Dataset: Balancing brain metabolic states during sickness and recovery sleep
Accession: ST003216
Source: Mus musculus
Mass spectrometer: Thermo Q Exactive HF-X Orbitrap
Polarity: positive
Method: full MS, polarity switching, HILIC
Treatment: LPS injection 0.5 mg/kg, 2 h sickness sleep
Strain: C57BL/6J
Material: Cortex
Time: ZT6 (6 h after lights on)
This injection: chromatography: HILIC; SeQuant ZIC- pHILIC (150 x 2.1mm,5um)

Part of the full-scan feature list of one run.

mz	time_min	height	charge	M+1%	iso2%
480.3071	1.66	3.3e6	1	30	-
482.3227	1.66	2.3e6	1	33	-
580.3592	1.66	1.6e6	-	-	-
361.2726	1.66	1.2e6	-	-	-
216.0683	1.66	9.8e5	-	-	-
123.0801	1.66	9.2e5	-	-	-
441.3369	1.66	8.0e5	-	-	-
204.0684	1.66	7.0e5	-	-	-
372.0998	1.66	6.8e5	-	-	-
121.1009	1.66	6.1e5	-	-	-
278.1849	1.68	4.5e6	2	38	-
602.0336	1.68	1.4e6	-	-	-
200.1640	1.68	1.4e6	-	-	-
173.0805	1.68	1.0e6	-	-	-
97.0646	1.68	8.4e5	-	-	-
109.0646	1.68	7.6e5	-	-	-
93.0697	1.68	7.1e5	-	-	-
438.2967	1.68	7.1e5	-	-	-
169.1220	1.68	6.3e5	-	-	-
155.1063	1.70	1.0e6	-	-	-
286.3093	1.70	7.6e5	-	-	-
183.1012	1.70	7.3e5	-	-	-
446.3255	1.70	6.8e5	-	-	-
568.3382	1.72	4.7e6	1	29	-
347.2202	1.72	1.6e6	-	-	-
388.2530	1.72	8.0e5	-	-	-
550.3852	1.72	7.9e5	-	-	-
75.5475	1.72	7.4e5	-	-	-
73.0646	1.72	6.7e5	-	-	-
75.5481	1.72	6.1e5	-	-	-
220.1092	1.74	4.2e6	-	-	-
109.1009	1.74	3.6e6	-	-	-
206.1747	1.74	2.9e6	-	-	-
360.0596	1.74	2.1e6	-	-	-
122.0961	1.74	1.9e6	-	-	-
253.1541	1.74	1.1e6	-	-	-
186.1485	1.74	1.1e6	-	-	-
260.2215	1.74	9.0e5	-	-	-
344.2269	1.74	8.6e5	-	-	-
232.1902	1.74	8.4e5	-	-	-
193.1331	1.74	7.8e5	-	-	-
158.0962	1.74	7.6e5	-	-	-
766.5347	1.74	5.8e5	-	-	-
137.0958	1.74	5.7e5	-	-	-
155.0699	1.74	5.0e5	-	-	-
284.2363	1.74	4.4e5	-	-	-
146.1173	1.74	4.2e5	-	-	-
546.3541	1.74	4.1e5	-	-	-
71.0728	1.76	5.6e6	-	-	-
398.3254	1.76	4.5e6	1	27	-
256.1302	1.76	3.5e6	-	-	-
424.3409	1.76	2.6e6	1	26	-
184.0730	1.76	2.2e6	-	-	-
158.1172	1.76	1.1e6	-	-	-
230.2475	1.76	9.6e5	-	-	-
115.0751	1.76	7.9e5	-	-	-
292.2111	1.76	7.2e5	-	-	-
272.2575	1.76	6.8e5	-	-	-
450.3477	1.76	6.5e5	-	-	-
262.2370	1.76	5.0e5	-	-	-
520.3388	1.78	1.7e6	-	-	-
124.0829	1.78	1.0e6	-	-	-
144.0805	1.78	8.8e5	-	-	-
416.2268	1.78	8.0e5	-	-	-
108.0805	1.78	7.3e5	-	-	-
73.0759	1.78	4.3e5	-	-	-
494.3229	1.79	2.9e6	-	-	-
370.2941	1.79	2.2e6	-	-	-
185.1281	1.79	1.7e6	-	-	-
116.1067	1.79	1.4e6	-	-	-
537.1639	1.79	5.3e5	-	-	-
156.1380	1.81	4.6e6	-	-	-
162.0580	1.81	4.4e6	-	-	-
343.2946	1.81	3.0e6	-	-	-
239.1483	1.81	2.8e6	-	-	-
172.0965	1.81	2.3e6	-	-	-
202.1069	1.81	2.3e6	-	-	-
166.0972	1.81	2.1e6	-	-	-
170.1172	1.81	2.1e6	-	-	-
98.0962	1.81	1.8e6	-	-	-
280.2630	1.81	1.6e6	-	-	-
176.1278	1.81	1.5e6	-	-	-
188.1278	1.81	1.4e6	-	-	-
151.0962	1.81	1.4e6	-	-	-
240.2316	1.81	1.3e6	-	-	-
186.1121	1.81	1.2e6	-	-	-
147.0650	1.81	1.1e6	-	-	-
165.1131	1.81	8.7e5	-	-	-
204.1227	1.81	6.7e5	-	-	-
140.0816	1.81	6.3e5	-	-	-
144.1016	1.81	6.1e5	-	-	-
313.1751	1.81	6.0e5	-	-	-
84.0555	1.81	5.1e5	-	-	-
139.0750	1.81	5.1e5	-	-	-
180.1590	1.81	5.1e5	-	-	-
465.3158	1.81	4.8e5	-	-	-
249.1842	1.81	4.1e5	-	-	-
113.0594	1.81	3.6e5	-	-	-
248.2214	1.83	3.4e6	-	-	-
101.0707	1.83	1.7e6	-	-	-
98.0711	1.83	1.4e6	-	-	-
112.0867	1.83	9.1e5	-	-	-
106.0861	1.83	8.7e5	-	-	-
139.0500	1.83	8.2e5	-	-	-
473.2633	1.83	6.6e5	-	-	-
213.0922	1.83	5.5e5	-	-	-
107.0700	1.83	5.2e5	-	-	-
97.0759	1.83	5.0e5	-	-	-
221.6710	1.83	4.4e5	-	-	-
204.0528	1.85	1.9e6	-	-	-
212.0881	1.85	1.2e6	-	-	-
232.1538	1.85	9.8e5	-	-	-
355.0687	1.85	6.4e5	-	-	-
308.0902	1.85	4.7e5	-	-	-
538.1608	1.85	4.1e5	-	-	-
176.9709	1.87	2.6e6	-	-	-
239.1054	1.87	1.4e6	-	-	-
387.3569	1.87	7.1e5	-	-	-
116.0704	1.87	6.8e5	-	-	-
447.1153	1.87	6.0e5	-	-	-
268.2710	1.87	4.4e5	-	-	-
125.1071	1.87	4.3e5	-	-	-
244.1174	1.87	4.1e5	-	-	-
314.2762	1.87	3.8e5	-	-	-
397.2703	1.87	3.6e5	-	-	-
130.0649	1.87	3.3e5	-	-	-
776.5568	1.87	3.0e5	-	-	-
210.1332	1.89	5.2e6	1	8	-
224.1276	1.89	3.2e6	1	16	-
194.1171	1.89	2.5e6	-	-	-
86.0598	1.89	1.7e6	-	-	-
125.0360	1.89	1.1e6	-	-	-
213.0943	1.89	9.2e5	-	-	-
148.0965	1.89	6.8e5	-	-	-
147.0802	1.89	5.7e5	-	-	-
314.1458	1.89	4.8e5	-	-	-
198.9528	1.89	3.9e5	-	-	-
222.1120	1.89	3.2e5	-	-	-
181.0305	1.89	3.1e5	-	-	-
369.3504	1.91	1.1e6	1	37	-
168.0686	1.91	5.6e5	-	-	-
114.0547	1.91	3.1e5	-	-	-
610.1823	1.91	2.9e5	-	-	-
212.0898	1.93	9.0e5	-	-	-
315.1575	1.93	8.5e5	-	-	-
410.0400	1.93	2.8e5	-	-	-
147.0762	1.93	2.7e5	-	-	-
381.2964	1.94	3.2e6	-	-	-
130.0496	1.94	1.9e6	-	-	-
212.0888	1.94	1.3e6	-	-	-
423.1816	1.94	1.2e6	1	20	-
284.3317	1.94	1.2e6	1	18	-
284.2585	1.94	3.3e5	-	-	-
212.1189	1.96	9.5e5	-	-	-
212.0996	1.96	8.4e5	-	-	-
353.2652	1.96	3.4e5	-	-	-
122.0809	1.98	1.9e6	-	-	-
250.0503	1.98	1.3e6	-	-	-
212.1024	1.98	5.5e5	-	-	-
129.0907	1.98	4.5e5	-	-	-
214.1014	1.98	3.5e5	-	-	-
234.0765	2.00	3.1e6	1	8	-
124.0965	2.00	1.6e6	-	-	-
251.0461	2.00	4.0e5	-	-	-
388.1266	2.00	2.8e5	-	-	-
123.0437	2.02	6.8e5	-	-	-
90.0912	2.02	4.3e5	-	-	-
445.1635	2.02	3.5e5	-	-	-
105.0697	2.02	3.2e5	-	-	-
124.0584	2.04	4.9e6	-	-	-
212.1204	2.06	5.7e5	-	-	-
280.1616	2.07	3.7e5	-	-	-
184.1692	2.09	2.3e6	1	15	-
123.0657	2.09	7.0e5	-	-	-
327.0071	2.11	6.7e5	-	-	-
202.1797	2.13	3.0e6	-	-	-
123.0521	2.15	7.7e5	-	-	-
123.0659	2.19	1.1e6	-	-	-
114.0660	2.24	3.2e6	-	-	-
233.9142	2.24	5.3e5	-	-	-
235.9124	2.24	5.2e5	-	-	-
135.1012	2.28	3.3e6	-	-	-
157.1220	2.28	3.5e5	-	-	-
181.0209	2.28	2.8e5	-	-	-
79.0210	2.30	4.0e5	-	-	-
134.0445	2.30	3.2e5	-	-	-
123.0660	2.32	1.5e6	-	-	-
194.0841	2.34	4.1e6	-	-	-
202.1733	2.34	3.5e5	-	-	-
162.0579	2.35	1.0e6	-	-	-
123.0652	2.35	8.1e5	-	-	-
212.0898	2.37	4.1e5	-	-	-
114.0660	2.39	3.7e6	1	6	-
190.0494	2.41	7.6e5	-	-	-
181.0294	2.41	2.7e5	-	-	-
124.0866	2.43	4.2e6	-	-	-
202.1578	2.43	2.8e5	-	-	-
158.0445	2.43	2.8e5	-	-	-
123.0662	2.45	1.3e6	-	-	-
202.2022	2.45	4.6e5	-	-	-
